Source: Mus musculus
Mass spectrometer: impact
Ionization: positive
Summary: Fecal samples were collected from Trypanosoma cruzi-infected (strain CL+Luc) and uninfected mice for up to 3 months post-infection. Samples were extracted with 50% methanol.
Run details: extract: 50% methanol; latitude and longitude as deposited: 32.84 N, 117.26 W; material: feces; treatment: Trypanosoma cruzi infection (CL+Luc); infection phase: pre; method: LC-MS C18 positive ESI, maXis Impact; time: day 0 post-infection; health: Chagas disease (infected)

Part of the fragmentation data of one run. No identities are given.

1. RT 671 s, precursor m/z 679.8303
m/z (Th): 380.247 389.254 409.270 438.292 438.793 447.293 467.310 467.814 496.331 496.837 505.335 525.355 677.459 677.712
relative abundance: 64.4 42.3 100.0 88.5 49.7 47.0 86.3 39.9 65.6 39.4 56.0 50.8 60.7 46.8

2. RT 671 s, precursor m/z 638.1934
m/z (Th): 374.230 405.251 497.320 554.379 635.423
relative abundance: 34.4 44.8 38.5 40.3 100.0

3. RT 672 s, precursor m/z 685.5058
m/z (Th): 117.095 380.249 389.252 409.269 438.291 438.794 447.295 467.309 496.333 505.336 563.378 621.419 679.462 682.467
relative abundance: 55.7 65.0 59.5 79.1 81.2 57.4 91.9 74.1 81.7 78.8 44.6 70.1 78.7 100.0

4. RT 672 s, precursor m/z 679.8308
m/z (Th): 351.227 380.250 389.254 409.271 438.291 438.793 447.294 467.312 467.813 496.334 505.337 525.355 525.858 677.458
relative abundance: 29.9 55.1 53.1 71.3 100.0 43.9 61.0 70.5 33.4 62.5 30.8 49.6 30.2 38.5

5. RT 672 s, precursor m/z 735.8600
m/z (Th): 86.101 157.126 186.129 447.296 467.310 686.806 687.145 687.469 687.806 716.161 716.492 716.823 717.161 732.843
relative abundance: 18.5 22.8 22.1 19.5 27.6 90.8 86.1 68.0 31.7 100.0 87.3 47.6 26.3 24.3

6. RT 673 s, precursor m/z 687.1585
m/z (Th): 117.095 380.250 389.253 409.269 438.290 447.295 467.314 496.334 505.337 525.354 563.379 621.421 679.463 685.457
relative abundance: 35.3 30.4 37.0 50.5 52.3 51.3 51.1 45.3 45.0 30.5 41.3 39.5 48.7 100.0

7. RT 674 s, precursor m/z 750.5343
m/z (Th): 446.290 475.306 496.330 562.370 563.378 679.467 686.805 687.140 687.469 695.455 701.487 701.818 702.149 747.258
relative abundance: 92.5 88.4 64.9 73.5 72.5 75.1 87.7 96.4 66.6 57.8 73.0 100.0 70.9 59.7

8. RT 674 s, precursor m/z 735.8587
m/z (Th): 117.095 395.255 438.294 467.314 482.315 496.332 621.418 686.807 687.139 687.479 687.808 716.163 716.493 716.826
relative abundance: 25.6 24.0 27.7 32.8 24.2 24.3 25.6 67.7 100.0 91.4 25.1 48.1 36.5 32.9

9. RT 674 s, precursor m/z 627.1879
m/z (Th): 158.970 216.928 226.957 402.262 548.375 624.448 624.962 625.459
relative abundance: 35.7 35.4 57.2 35.7 34.3 100.0 38.2 56.4

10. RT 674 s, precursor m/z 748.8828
m/z (Th): 417.271 447.295 505.341 686.809 687.139 687.481 701.472 701.815 745.172 745.506 745.841 746.174 746.514 746.758
relative abundance: 57.2 51.6 47.4 64.3 61.4 43.8 70.7 75.4 78.4 100.0 85.6 59.8 79.1 48.6

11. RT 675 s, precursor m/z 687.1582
m/z (Th): 380.248 389.253 409.269 438.289 447.294 467.310 496.329 505.335 525.353 563.376 621.419 679.460 685.453
relative abundance: 30.4 40.7 52.5 50.1 48.6 54.1 41.6 39.3 26.9 32.4 48.9 51.3 100.0

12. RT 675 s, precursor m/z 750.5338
m/z (Th): 157.125 409.266 438.288 467.310 475.306 504.326 563.376 686.805 687.137 687.475 701.485 701.812 702.153 735.840
relative abundance: 45.4 44.7 50.8 56.2 49.9 65.6 45.0 72.7 100.0 44.1 51.2 81.9 64.3 45.2

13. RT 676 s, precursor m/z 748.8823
m/z (Th): 438.293 504.330 591.390 679.465 686.799 687.135 687.808 701.482 701.821 745.169 745.504 745.844 746.176 746.505
relative abundance: 55.1 58.9 42.1 55.9 70.4 55.7 41.7 43.9 42.5 53.3 100.0 82.8 58.7 83.5

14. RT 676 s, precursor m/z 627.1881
m/z (Th): 226.954 624.076 624.451 624.954 625.452
relative abundance: 37.8 34.4 83.9 100.0 44.4

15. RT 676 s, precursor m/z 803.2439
m/z (Th): 686.803 687.142 687.474 735.839 750.185 750.509 750.844 751.183 779.871 780.194 799.219 799.547 799.880 800.214
relative abundance: 22.8 30.0 15.5 17.2 33.1 45.2 34.1 27.0 16.3 14.5 29.0 80.4 100.0 22.9

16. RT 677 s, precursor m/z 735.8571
m/z (Th): 117.094 409.267 424.270 447.294 453.293 467.306 482.315 511.342 511.834 621.421 686.809 687.136 687.470 687.809
relative abundance: 33.5 39.5 27.1 27.8 28.7 29.9 27.7 31.6 27.3 28.2 58.6 100.0 63.0 32.4

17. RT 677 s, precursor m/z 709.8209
m/z (Th): 686.802 687.138 687.472 687.808 688.138 688.474 706.148 706.480 706.816 707.469 707.716 707.972 708.218
relative abundance: 89.9 100.0 73.3 39.2 13.7 3.7 6.5 9.0 7.9 6.5 9.1 6.8 7.1

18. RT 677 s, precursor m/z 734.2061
m/z (Th): 175.133 409.269 424.274 438.291 482.314 496.331 511.337 686.807 687.135 687.474 687.798 730.833 731.157 731.500
relative abundance: 24.3 25.8 28.1 41.0 41.3 27.3 37.5 96.7 100.0 81.9 39.0 35.8 45.2 23.7

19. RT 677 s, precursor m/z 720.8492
m/z (Th): 132.106 389.253 701.479 701.812 702.147 702.477 703.220 703.476 717.157 717.235 717.487 718.474 718.726 718.979
relative abundance: 18.9 17.4 96.1 100.0 76.0 24.0 24.6 25.0 24.3 17.6 21.5 24.0 28.0 22.1

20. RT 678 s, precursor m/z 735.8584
m/z (Th): 395.256 409.271 424.274 438.291 447.291 540.354 598.404 686.804 687.138 687.472 687.806 709.470 733.237 733.492
relative abundance: 42.0 54.4 44.9 65.8 39.6 49.5 43.4 69.6 100.0 97.2 43.2 42.6 56.8 52.7

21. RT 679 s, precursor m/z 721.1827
m/z (Th): 132.106 402.265 460.803 467.814 701.478 701.815 702.149 702.478 703.230 703.479 703.728 718.471 718.729 718.981
relative abundance: 31.3 19.3 17.9 19.7 100.0 97.9 53.2 21.1 46.5 20.2 20.9 25.8 45.4 43.4

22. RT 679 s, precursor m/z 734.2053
m/z (Th): 409.271 438.290 453.291 482.314 496.332 569.381 621.418 679.464 686.806 687.140 687.467 687.809 731.167 731.493
relative abundance: 29.4 43.2 30.4 28.7 30.1 23.6 28.1 25.7 100.0 60.9 55.1 25.3 24.6 26.7

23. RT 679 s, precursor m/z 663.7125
m/z (Th): 446.276 468.302 475.814 660.185 660.443 660.699 660.938 661.462
relative abundance: 18.7 20.6 21.9 74.7 100.0 24.1 31.7 48.1

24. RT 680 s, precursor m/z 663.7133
m/z (Th): 90.980 175.136 226.954 453.288 482.313 497.323 505.327 581.347 584.397 642.920 660.192 660.442 660.677 661.454
relative abundance: 59.9 56.5 69.4 66.6 71.5 61.2 76.9 57.8 52.4 62.6 100.0 95.3 74.1 93.2

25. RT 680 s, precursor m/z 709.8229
m/z (Th): 686.805 687.139 687.472 687.808 688.140 692.219 706.150 706.485 706.821 707.154 707.476 707.720 707.972 708.217
relative abundance: 81.9 100.0 67.7 33.7 14.2 3.8 36.8 66.7 52.2 21.5 12.3 12.2 7.6 6.0

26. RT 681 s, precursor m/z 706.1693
m/z (Th): 686.804 687.140 687.473 687.807 688.135 692.221 702.481 702.819 702.977 703.158 703.228 703.476 703.728 703.977
relative abundance: 100.0 96.0 55.3 20.9 7.3 6.4 18.4 12.7 29.2 6.7 46.2 42.2 28.6 11.7

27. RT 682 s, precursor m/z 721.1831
m/z (Th): 438.289 447.292 460.303 467.306 489.321 489.822 496.333 505.332 563.380 621.412 701.480 701.810 703.227 718.723
relative abundance: 95.6 75.9 85.5 78.0 67.6 74.3 69.4 67.3 72.2 64.7 100.0 93.0 82.1 78.0

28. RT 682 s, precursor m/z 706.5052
m/z (Th): 467.311 685.956 686.803 687.136 687.472 687.805 688.142 691.959 702.974 703.222 703.477 703.725 703.976 704.231
relative abundance: 8.0 8.6 100.0 91.4 61.1 19.0 10.8 7.0 21.6 56.1 51.8 27.6 15.8 9.6

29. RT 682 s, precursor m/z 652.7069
m/z (Th): 133.090 216.922 226.956 380.253 403.750 446.287 496.328 519.843 526.336 649.180 649.437 649.690 650.430 651.006
relative abundance: 21.7 20.7 23.0 27.1 20.4 22.2 20.7 24.0 23.3 55.5 100.0 41.9 26.6 22.0

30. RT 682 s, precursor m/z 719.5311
m/z (Th): 380.248 409.268 431.283 433.272 460.305 489.321 505.330 621.416 703.233 703.469 716.490 716.830 717.164 717.496
relative abundance: 68.5 67.9 83.3 53.0 66.0 57.6 55.3 68.5 53.0 52.4 100.0 66.8 53.2 73.3

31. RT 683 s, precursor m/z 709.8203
m/z (Th): 686.801 687.137 687.474 687.810 688.146 706.149 706.485 706.819 707.152 707.483 707.719 707.822 707.969
relative abundance: 26.8 37.3 23.3 11.0 3.2 54.6 100.0 95.8 38.2 16.7 4.7 7.0 3.0

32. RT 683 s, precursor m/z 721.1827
m/z (Th): 380.248 402.264 409.271 431.281 438.292 438.798 447.294 460.303 467.313 496.330 505.333 563.376 665.446 679.463
relative abundance: 74.3 77.3 72.3 86.2 90.2 59.9 66.8 84.3 100.0 59.1 73.5 60.9 60.8 60.6

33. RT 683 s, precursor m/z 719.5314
m/z (Th): 402.265 431.283 438.291 460.305 467.311 489.327 496.332 547.370 702.970 703.228 716.491 716.823 717.239 717.491
relative abundance: 77.7 61.8 88.1 96.7 91.0 93.7 58.9 64.4 68.1 87.3 100.0 84.0 60.7 81.0

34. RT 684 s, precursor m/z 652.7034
m/z (Th): 117.098 226.945 417.267 419.264 439.286 475.315 569.380 591.383 649.184 649.422 649.677
relative abundance: 38.0 34.6 88.6 40.1 35.4 36.3 39.2 36.7 68.8 100.0 48.5

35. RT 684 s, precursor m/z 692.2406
m/z (Th): 157.127 175.136 674.447 674.700 674.948 675.207 688.142 688.482 688.720 688.812 688.973 689.146 689.215 689.460
relative abundance: 34.0 28.4 62.7 100.0 73.1 43.0 31.2 84.3 79.9 61.5 40.8 33.4 46.5 32.5

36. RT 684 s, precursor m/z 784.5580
m/z (Th): 99.086 115.080 175.141 395.256 497.320 706.472 720.822 721.153 735.492 735.834 736.170 736.506 736.842 769.525
relative abundance: 28.8 30.9 26.5 25.8 43.4 32.1 46.9 39.0 89.3 100.0 65.6 24.7 29.6 40.1

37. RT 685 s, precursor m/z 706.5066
m/z (Th): 409.269 438.294 447.293 467.312 496.332 686.808 687.144 687.478 702.977 703.231 703.481 703.728 703.981 704.230
relative abundance: 25.3 29.0 25.4 25.4 26.4 90.2 73.8 64.6 62.8 100.0 96.9 58.9 38.1 24.8

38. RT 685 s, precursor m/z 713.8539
m/z (Th): 402.263 431.283 438.289 460.307 467.308 489.327 518.347 687.477 687.807 710.977 711.224 711.473 711.726 711.975
relative abundance: 23.9 28.4 26.3 23.4 23.7 24.8 23.7 39.0 25.7 54.3 100.0 89.7 46.2 26.7

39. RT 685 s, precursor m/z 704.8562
m/z (Th): 389.253 438.288 467.312 505.336 525.353 686.812 687.142 687.474 701.483 701.818 702.152 702.483 702.980 703.228
relative abundance: 17.0 24.8 21.3 16.0 18.8 30.4 22.9 18.1 45.6 66.2 46.6 18.8 61.9 100.0

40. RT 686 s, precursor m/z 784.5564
m/z (Th): 380.252 409.269 526.842 555.365 706.494 706.826 720.827 721.166 721.501 735.509 735.846 736.169 739.478 782.887
relative abundance: 36.2 35.8 38.0 38.0 48.0 40.8 100.0 40.2 59.8 48.0 56.6 90.3 51.6 38.4

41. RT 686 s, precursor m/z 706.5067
m/z (Th): 389.255 409.273 438.293 447.297 467.314 496.332 525.356 686.806 687.143 687.479 702.980 703.230 703.479 703.733
relative abundance: 39.9 37.0 54.1 42.2 50.9 41.3 33.3 51.6 46.2 51.2 54.2 99.6 100.0 56.8

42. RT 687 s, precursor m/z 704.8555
m/z (Th): 409.268 438.294 467.313 496.336 525.359 563.381 621.421 679.463 686.809 701.481 701.817 702.148 702.977 703.233
relative abundance: 30.8 39.7 40.2 32.9 30.7 26.5 28.4 31.0 25.4 33.4 48.3 31.7 75.7 100.0

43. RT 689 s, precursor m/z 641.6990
m/z (Th): 117.096 590.060 639.102 639.425
relative abundance: 84.4 70.7 100.0 75.2

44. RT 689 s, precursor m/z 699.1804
m/z (Th): 351.228 380.250 389.253 409.270 409.773 438.294 438.796 447.295 467.313 467.816 496.334 505.339 525.354 554.375
relative abundance: 41.7 70.0 42.4 94.9 47.1 97.0 43.3 66.8 77.6 62.3 100.0 41.2 45.9 55.0

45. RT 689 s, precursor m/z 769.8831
m/z (Th): 389.258 446.295 475.308 511.345 554.381 706.163 706.488 706.823 720.834 721.169 721.493 721.832 737.507 767.532
relative abundance: 17.8 22.3 29.5 18.1 19.3 32.2 58.3 31.4 65.5 100.0 54.5 26.6 19.0 27.7

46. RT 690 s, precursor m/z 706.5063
m/z (Th): 389.254 409.268 438.289 447.294 467.311 467.812 496.331 505.337 525.349 679.460 702.975 703.228 703.475 703.727
relative abundance: 53.5 81.0 75.0 63.9 57.6 47.1 68.2 49.4 52.1 58.0 47.9 100.0 82.5 48.0

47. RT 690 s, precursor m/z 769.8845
m/z (Th): 117.095 158.969 446.298 467.313 504.829 621.416 706.150 706.483 706.815 720.834 721.155 721.490 721.827 737.498
relative abundance: 31.4 28.8 30.5 35.0 35.1 27.8 100.0 72.9 70.5 65.0 72.0 77.1 39.7 35.1

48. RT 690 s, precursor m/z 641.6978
m/z (Th): 158.972 395.255 402.262 482.325 518.337 638.185 638.772 639.408 639.466
relative abundance: 80.7 86.5 73.1 75.6 100.0 73.1 78.9 93.3 73.1

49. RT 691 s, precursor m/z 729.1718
m/z (Th): 706.151 706.485 706.819 707.155 707.480 707.826
relative abundance: 70.8 100.0 67.4 32.7 9.7 4.6

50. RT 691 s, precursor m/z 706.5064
m/z (Th): 380.248 389.252 409.268 438.291 447.294 467.310 496.331 505.332 525.350 554.373 621.415 679.459 703.221 703.476
relative abundance: 47.1 57.1 76.9 100.0 69.0 86.3 69.7 55.0 56.5 46.2 52.3 67.2 76.1 63.6

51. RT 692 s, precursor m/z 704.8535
m/z (Th): 380.247 389.250 409.267 438.290 447.291 467.308 496.330 525.351 554.372 563.372 621.419 679.462 702.972 703.226
relative abundance: 47.4 49.4 72.9 94.7 60.7 79.5 76.0 50.2 47.9 53.0 55.0 73.8 68.9 100.0

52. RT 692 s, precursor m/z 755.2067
m/z (Th): 389.251 395.256 424.275 453.291 569.381 706.147 706.487 706.820 707.154 735.504 736.499 739.996 751.516 752.186
relative abundance: 15.4 15.5 20.0 16.8 15.2 93.9 100.0 84.9 31.5 17.2 13.8 13.7 15.7 17.2

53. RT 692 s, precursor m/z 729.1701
m/z (Th): 706.149 706.485 706.820 707.154 707.490 707.823 725.497 725.825
relative abundance: 84.3 100.0 70.2 35.4 15.0 6.2 3.8 4.0

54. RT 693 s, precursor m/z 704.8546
m/z (Th): 380.250 389.254 409.269 438.290 447.297 467.310 467.814 496.334 496.833 505.334 563.376 621.422 679.462 703.226
relative abundance: 68.8 52.7 76.4 100.0 96.6 87.1 52.8 98.4 57.5 65.9 52.6 59.2 84.1 91.3

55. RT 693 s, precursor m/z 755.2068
m/z (Th): 395.254 424.276 438.294 453.294 482.317 505.335 525.353 569.374 679.462 706.152 706.488 706.819 707.153 709.464
relative abundance: 19.0 22.3 17.5 31.0 19.4 18.6 17.1 18.1 21.9 62.8 100.0 77.4 30.9 19.2

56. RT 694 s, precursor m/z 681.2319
m/z (Th): 158.965 649.438 663.698 677.713 677.957 678.074 678.206 678.458 678.708 678.963 679.116 679.216 679.417 679.464
relative abundance: 5.9 4.2 6.4 15.4 48.5 4.1 100.0 84.6 57.1 22.6 4.1 4.4 5.4 10.4

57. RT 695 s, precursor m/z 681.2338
m/z (Th): 663.952 677.460 677.716 677.957 678.208 678.458 678.710 678.961 679.205 679.456 679.723
relative abundance: 3.3 4.3 7.5 57.8 100.0 85.4 49.1 29.0 6.3 14.3 3.4

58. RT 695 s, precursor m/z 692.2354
m/z (Th): 677.965 678.210 678.456 688.469 688.714 688.963 689.215 689.363 689.464 689.716 689.965 690.215 690.466 690.710
relative abundance: 5.2 8.8 4.0 3.8 3.8 41.2 100.0 3.7 76.9 47.5 20.0 7.8 3.9 3.6

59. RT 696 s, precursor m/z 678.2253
m/z (Th): 410.269 436.283 438.290 483.319 497.325 556.382 584.400 642.445 674.453 674.697 674.956 675.208 675.462 676.473
relative abundance: 27.2 23.7 26.4 25.1 25.3 25.1 28.0 35.2 28.8 100.0 75.7 44.3 35.0 46.7

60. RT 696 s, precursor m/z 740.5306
m/z (Th): 99.084 117.095 132.108 438.287 447.290 518.348 525.357 720.827 721.159 721.491 721.829 722.227 737.243 737.486
relative abundance: 18.0 17.0 27.7 20.4 23.8 18.3 20.6 100.0 96.9 54.3 29.0 23.2 27.2 25.0

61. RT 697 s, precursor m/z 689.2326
m/z (Th): 158.967 563.368 621.413 635.425 669.952 670.217 670.458 670.951 685.445 685.969 686.459 686.799 687.139 687.470
relative abundance: 9.0 8.5 9.6 9.6 15.8 11.8 12.7 12.9 16.6 14.9 10.4 68.1 100.0 41.0

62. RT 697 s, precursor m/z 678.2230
m/z (Th): 409.253 439.285 446.288 453.284 497.827 525.353 526.348 533.350 641.440 674.696 674.950 675.201 675.436 676.486
relative abundance: 28.2 31.7 33.6 30.7 37.0 28.9 28.5 30.7 33.6 100.0 45.2 43.9 28.5 47.4

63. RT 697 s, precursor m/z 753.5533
m/z (Th): 438.287 467.311 482.324 540.355 706.153 706.489 706.820 707.156 750.511 750.759 750.850 751.009 751.247 751.505
relative abundance: 31.6 26.3 31.0 32.4 82.5 100.0 66.0 29.9 45.1 34.3 30.5 39.0 34.2 31.6

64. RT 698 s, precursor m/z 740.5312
m/z (Th): 132.105 157.107 371.243 389.254 409.267 438.284 496.323 720.829 721.156 721.494 736.996 737.248 737.507 738.513
relative abundance: 43.9 39.5 34.4 36.4 41.5 38.8 34.8 68.8 100.0 76.1 55.7 36.4 53.2 37.2

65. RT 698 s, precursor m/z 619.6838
m/z (Th): 90.980 158.967 409.273 455.995 539.997 617.384 617.427
relative abundance: 68.1 75.1 50.9 50.9 54.7 52.8 100.0

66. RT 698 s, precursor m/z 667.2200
m/z (Th): 133.092 226.955 403.272 409.264 438.289 438.791 447.290 652.676 663.689 663.944 664.185 664.431 664.688 664.928
relative abundance: 38.9 56.7 20.4 21.1 25.3 22.7 22.7 37.1 69.8 100.0 89.4 54.4 34.8 22.4

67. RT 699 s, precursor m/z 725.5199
m/z (Th): 438.287 447.286 706.149 706.485 706.817 707.150 707.489 721.489 721.825 721.976 722.161 722.229 722.484 722.731
relative abundance: 5.0 5.7 96.7 100.0 66.9 29.7 9.0 5.8 27.2 7.9 11.8 8.3 11.9 7.0

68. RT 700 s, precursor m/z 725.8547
m/z (Th): 380.248 438.294 467.304 496.831 583.397 706.150 706.486 706.820 707.153 707.490 722.154 722.230 722.486 722.732
relative abundance: 5.8 5.2 5.0 5.0 3.7 87.6 100.0 47.6 22.5 5.3 3.9 6.5 5.7 4.8

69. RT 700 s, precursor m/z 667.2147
m/z (Th): 158.966 226.955 395.255 496.331 497.324 554.371 605.399 663.429 663.690 663.778 663.944 664.207 664.438 665.429
relative abundance: 63.4 59.6 28.3 62.4 58.6 39.0 37.6 39.3 93.4 30.0 100.0 33.1 93.4 64.8

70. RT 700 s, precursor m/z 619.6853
m/z (Th): 467.312 558.021 604.784 616.171 617.416 617.451
relative abundance: 47.3 49.3 38.3 37.8 82.6 100.0

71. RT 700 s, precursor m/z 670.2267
m/z (Th): 666.705 666.944 667.197 667.449 667.698 667.790 667.949 668.199 668.453
relative abundance: 4.6 50.0 100.0 90.7 41.6 4.6 21.5 8.8 3.4

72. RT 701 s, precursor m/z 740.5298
m/z (Th): 373.237 409.265 438.288 447.297 505.335 525.352 679.467 721.162 723.484 736.746 736.994 737.243 737.504 738.505
relative abundance: 37.7 41.4 63.8 51.6 45.5 46.1 49.2 51.5 46.6 58.4 100.0 78.0 85.9 41.2

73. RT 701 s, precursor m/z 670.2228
m/z (Th): 666.713 666.946 667.197 667.448 667.697 667.949 668.199
relative abundance: 5.6 49.1 100.0 70.4 38.1 18.8 10.9

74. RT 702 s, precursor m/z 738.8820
m/z (Th): 375.238 389.255 431.280 438.288 518.340 735.499 735.753 735.834 735.998 736.255 736.496 736.741 736.991 737.241
relative abundance: 16.8 19.9 19.5 20.2 16.8 28.3 25.3 21.8 27.5 20.3 59.2 100.0 78.1 42.7

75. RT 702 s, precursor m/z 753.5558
m/z (Th): 389.251 438.291 496.329 540.354 706.147 706.491 706.822 726.163 739.757 750.280 750.506 750.758 751.004 751.257
relative abundance: 42.4 59.9 42.4 43.1 62.4 41.5 55.7 39.2 37.2 35.3 100.0 66.1 52.5 57.1

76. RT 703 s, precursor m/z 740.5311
m/z (Th): 117.095 402.265 409.271 431.282 433.273 460.300 467.309 496.331 505.337 547.365 736.735 736.988 737.238 737.496
relative abundance: 49.8 58.1 54.2 82.6 46.7 48.0 49.0 48.0 51.3 54.0 52.8 100.0 58.3 74.5

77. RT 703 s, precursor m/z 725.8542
m/z (Th): 175.137 380.247 409.271 438.290 447.292 467.310 467.813 496.332 525.353 554.379 679.458 706.151 706.486 706.819
relative abundance: 13.1 23.2 21.5 38.6 18.1 25.2 13.4 13.0 13.2 17.8 20.7 99.0 100.0 45.1

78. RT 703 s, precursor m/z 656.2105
m/z (Th): 216.925 226.954 409.255 511.836 525.856 555.367 583.399 652.436 652.696 652.938 653.181 653.451 654.444
relative abundance: 47.6 74.6 43.9 51.3 42.3 41.8 45.0 59.8 88.4 93.6 72.5 100.0 50.8

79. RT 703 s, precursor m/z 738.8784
m/z (Th): 402.262 409.273 431.278 447.294 460.303 467.311 489.326 518.844 735.495 735.758 736.493 736.740 736.989 737.242
relative abundance: 28.4 22.3 31.5 22.8 25.3 27.5 29.5 24.9 29.1 21.9 78.5 91.0 100.0 63.9

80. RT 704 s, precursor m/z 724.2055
m/z (Th): 380.246 409.268 438.289 447.294 467.309 467.810 505.340 679.460 706.156 706.479 720.827 721.161 721.496 721.830
relative abundance: 28.5 28.7 42.8 21.7 24.1 21.6 24.6 22.2 37.8 54.7 94.0 100.0 53.8 30.9

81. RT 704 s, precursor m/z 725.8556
m/z (Th): 117.095 380.248 409.271 438.289 438.788 447.294 467.312 496.329 525.348 621.419 679.462 706.151 706.483 706.815
relative abundance: 42.9 40.2 57.8 82.7 40.1 48.9 56.5 46.5 44.1 40.4 48.3 74.7 100.0 38.3

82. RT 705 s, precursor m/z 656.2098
m/z (Th): 158.968 439.280 475.309 497.323 511.345 652.682 652.939 653.172 653.425 653.958 654.446
relative abundance: 46.2 41.8 69.7 36.5 38.5 100.0 55.3 43.3 38.0 37.0 52.9

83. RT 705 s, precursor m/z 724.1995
m/z (Th): 409.266 438.295 447.296 467.310 496.330 525.354 621.418 679.462 706.146 706.488 720.824 721.155 721.490 722.484
relative abundance: 100.0 80.8 90.4 84.2 75.8 60.6 53.0 78.5 58.3 62.0 67.3 92.6 99.2 55.9

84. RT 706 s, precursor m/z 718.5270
m/z (Th): 117.095 186.128 380.248 409.270 438.287 438.788 447.296 467.309 496.328 525.350 525.858 714.976 715.225 715.477
relative abundance: 38.7 35.6 56.5 74.5 97.9 40.0 49.1 86.4 53.8 78.9 41.3 100.0 82.7 38.5

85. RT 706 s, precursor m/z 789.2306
m/z (Th): 226.953 489.324 563.375 725.493 725.828 726.161 740.166 740.508 740.847 741.181 786.216 787.027 787.267 787.531
relative abundance: 39.0 20.6 14.3 51.4 62.3 29.6 100.0 59.6 45.7 23.6 18.9 14.4 24.4 21.8

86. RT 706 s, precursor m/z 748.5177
m/z (Th): 725.495 725.830 726.094 726.164 726.499 726.830 727.162 745.501 745.831 746.503
relative abundance: 87.1 100.0 4.3 78.4 50.0 17.3 4.7 4.3 4.8 4.5

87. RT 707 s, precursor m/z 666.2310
m/z (Th): 226.956 396.242 417.765 438.291 446.282 453.290 460.291 467.321 583.885 662.944 663.441 664.440
relative abundance: 35.8 26.1 34.8 37.5 46.2 44.5 36.8 29.8 43.8 29.4 100.0 61.8

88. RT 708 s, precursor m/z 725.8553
m/z (Th): 117.095 351.225 389.248 409.266 438.288 447.290 467.308 467.812 496.330 496.832 525.350 525.851 621.416 679.459
relative abundance: 38.8 38.1 47.0 64.4 100.0 48.2 93.2 49.6 90.0 44.3 62.7 47.3 51.5 73.4

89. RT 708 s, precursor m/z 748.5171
m/z (Th): 725.497 725.830 726.166 726.498 726.833 727.176 745.497 745.843
relative abundance: 89.9 100.0 73.1 33.5 19.0 5.1 5.6 3.2

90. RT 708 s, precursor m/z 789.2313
m/z (Th): 438.294 467.307 496.326 620.921 725.498 725.832 726.167 726.491 740.170 740.507 740.847 741.180 787.290 787.530
relative abundance: 36.8 25.9 25.1 31.5 76.6 64.3 68.8 51.7 65.3 100.0 43.2 40.0 26.4 28.8

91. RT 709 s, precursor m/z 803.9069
m/z (Th): 90.981 226.957 497.318 591.386 725.373 725.494 725.837 726.180 726.513 740.840 741.171 755.177
relative abundance: 23.6 48.7 29.2 23.9 25.4 65.8 100.0 42.5 37.5 51.0 28.3 23.3
